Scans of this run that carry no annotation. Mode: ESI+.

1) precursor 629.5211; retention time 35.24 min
Large [above 15% of base peak]: 629.5209,518.3992,517.3965
Small [below 15%]: 431.3359,432.3390,475.3987,476.4015,544.4639,543.4601,363.2727,461.3335,487.3959,488.3999,462.3366

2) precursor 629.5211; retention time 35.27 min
Large [above 15% of base peak]: 518.4706,517.4877,431.4102,544.5219,432.3930
Small [below 15%]: 543.5068,488.4865,475.4677,487.4308,461.4662,364.3766,462.4027,519.4627,365.3133

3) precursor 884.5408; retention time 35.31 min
Large [above 15% of base peak]: 866.5568,797.5117,283.3317,826.5986,842.1290,875.4407,625.4234,848.5725,867.6503,675.9411,798.8472,699.7335,451.4355
Small [below 15%]: 380.3005

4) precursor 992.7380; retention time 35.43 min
Large [above 15% of base peak]: 645.5746,627.5687,277.1875,295.1688,351.2904,535.3924,515.4335,533.5566,663.5522,517.3869,333.3249,975.8942,553.3909,561.5396

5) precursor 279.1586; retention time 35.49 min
Large [above 15% of base peak]: 205.0140,261.2776,148.9615,166.9208,263.2839
Small [below 15%]: 243.2430,135.1354,219.1421,137.1455,244.1670,204.0962,233.1788,220.0275,223.1677

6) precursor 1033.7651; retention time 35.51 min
Large [above 15% of base peak]: 948.6057,997.9490,946.6070,993.2929,976.4169,1016.7985,937.7573,1016.1188,975.5969,914.5524,957.7809,949.6512,974.6860,947.4520

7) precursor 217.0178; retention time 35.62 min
Large [above 15% of base peak]: 199.1585,157.0996,173.0857,155.0743
Small [below 15%]: 158.9948,161.0680,158.0733,189.1906,129.0292,173.8845,147.0537,175.1277,181.2012,111.1085

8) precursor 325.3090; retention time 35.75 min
Large [above 15% of base peak]: 325.3062,271.2626,253.2522
Small [below 15%]: 95.0851,109.1008,97.1008,123.1165,111.1166,137.1322,149.1319,235.2427,233.2259,135.1165,153.1274

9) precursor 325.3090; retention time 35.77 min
Large [above 15% of base peak]: 271.2352,325.3071,253.2157
Small [below 15%]: 307.2556,251.1754,272.3055,308.3359,233.1906,136.9965,123.0436,269.2877,290.3207,95.1009,235.2556

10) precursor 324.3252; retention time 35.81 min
Large [above 15% of base peak]: 271.2144,307.2534
Small [below 15%]: 253.1892,251.1985,289.2059,306.2587,233.1929,308.2481,254.2412,137.0778,269.1876,282.2252,240.2763,95.0361

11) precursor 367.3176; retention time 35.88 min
Large [above 15% of base peak]: 349.2682,331.3073,309.0779
Small [below 15%]: 123.0800,191.2102,109.0734,137.0397,148.9742,350.3231,163.0906,291.2613,293.0273,336.2970,165.1052

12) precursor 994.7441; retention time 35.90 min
Large [above 15% of base peak]: 629.5237,647.4968,277.1741,646.5975,296.2561,295.2077,278.1611,351.3582,628.6290,909.3579,811.5500,536.4739,977.8168,352.2728

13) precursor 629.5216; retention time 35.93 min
Large [above 15% of base peak]: 629.5207,431.3362,517.3965,475.3982,543.4611,363.2732
Small [below 15%]: 461.3353,140.1069,487.3993,557.4767,388.2802,500.4101,614.4973,444.3476

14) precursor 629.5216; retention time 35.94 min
Large [above 15% of base peak]: 517.3979,518.3847,431.3306
Small [below 15%]: 543.4788,475.3976,487.4394,461.4034,611.5223,544.4941,432.3209,573.5975,364.2398,612.4222

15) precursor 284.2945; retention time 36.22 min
Large [above 15% of base peak]: 267.2635,249.2481,266.2369
Small [below 15%]: 247.2470,200.1703,239.0540,158.1056,225.1820,242.1210,172.2097,243.1584,164.1431,228.2089,135.1190

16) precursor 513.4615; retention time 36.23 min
Large [above 15% of base peak]: 402.2179,458.2796
Small [below 15%]: 128.9531,252.1165,111.9175,278.2453,225.2728,99.1292,500.2983,283.2163

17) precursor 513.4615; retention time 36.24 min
Large [above 15% of base peak]: 458.3194,402.2396
Small [below 15%]: 455.4370,495.3836,496.4292,504.9241,457.4238,456.2773,429.0893,428.2489,477.4822,353.2849,369.3797,426.3441

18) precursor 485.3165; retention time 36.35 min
Large [above 15% of base peak]: 429.2543,373.1917
Small [below 15%]: 485.3191

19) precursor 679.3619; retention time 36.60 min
Large [above 15% of base peak]: 662.5941,661.4683,619.4297,621.4800,594.5486,184.0975,623.4678,319.1472,643.5233
Small [below 15%]: 660.6519,617.5949,657.0452,481.9542,587.1624

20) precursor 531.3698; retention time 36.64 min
Large [above 15% of base peak]: 513.5031,471.3186,488.1609,487.1566,514.5161,399.2898,457.4112
Small [below 15%]: 475.3698,446.8975,468.9637,496.5150,449.3896,505.1410,343.2608

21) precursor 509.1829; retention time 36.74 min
Large [above 15% of base peak]: 453.2016
Small [below 15%]: 223.0591,279.1248,397.1315

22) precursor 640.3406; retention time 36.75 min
Large [above 15% of base peak]: 623.3629
Small [below 15%]: 622.4725,584.2538,624.0167,580.0200,604.6298,517.6581

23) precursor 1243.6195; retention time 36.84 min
Large [above 15% of base peak]: 622.3666,621.3984,623.4713
Small [below 15%]: 509.2504,510.5545,972.6851,624.1464

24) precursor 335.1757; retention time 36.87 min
Large [above 15% of base peak]: 279.1573,243.1725,271.2477,223.0416
Small [below 15%]: 277.1423,215.1194,317.2555,281.1992,213.1968,283.2497,205.1131,255.3159,243.8137

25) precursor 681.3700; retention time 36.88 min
Large [above 15% of base peak]: 621.4575,622.4574
Small [below 15%]: 663.4809,184.0333,664.4749,673.1449,662.7734,639.5571

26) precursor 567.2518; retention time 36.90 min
Large [above 15% of base peak]: 511.2262,510.2416
Small [below 15%]: 337.1593,336.1830,455.1567,335.1745,272.1941,273.1662,280.0775,454.2422,271.1710,279.1072

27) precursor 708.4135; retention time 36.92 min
Large [above 15% of base peak]: 621.4479
Small [below 15%]: 690.6162,184.0215,691.6131,648.6410,647.8668,689.8865,623.4172,364.2676,673.4878,570.2513,576.5957,649.4691,676.6714

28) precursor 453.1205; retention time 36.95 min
Large [above 15% of base peak]: 397.0662,223.0294
Small [below 15%]: 279.0989,241.0223

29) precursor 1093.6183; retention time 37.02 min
Large [above 15% of base peak]: 473.3302,621.3541,361.1783,417.2264
Small [below 15%]: 305.1651,249.0283

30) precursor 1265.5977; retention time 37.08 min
Large [above 15% of base peak]: 644.3074,645.2937,643.3120

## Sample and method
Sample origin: Homo sapiens
Instrument: LTQ Orbitrap Velos
Preparation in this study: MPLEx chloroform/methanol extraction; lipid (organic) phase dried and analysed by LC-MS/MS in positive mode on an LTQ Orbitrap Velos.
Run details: method: lipidomics, positive mode; material: Calu-3 2B4 cells; treatment: MERS-CoV delta16 mutant infection; time: 12 hours
Data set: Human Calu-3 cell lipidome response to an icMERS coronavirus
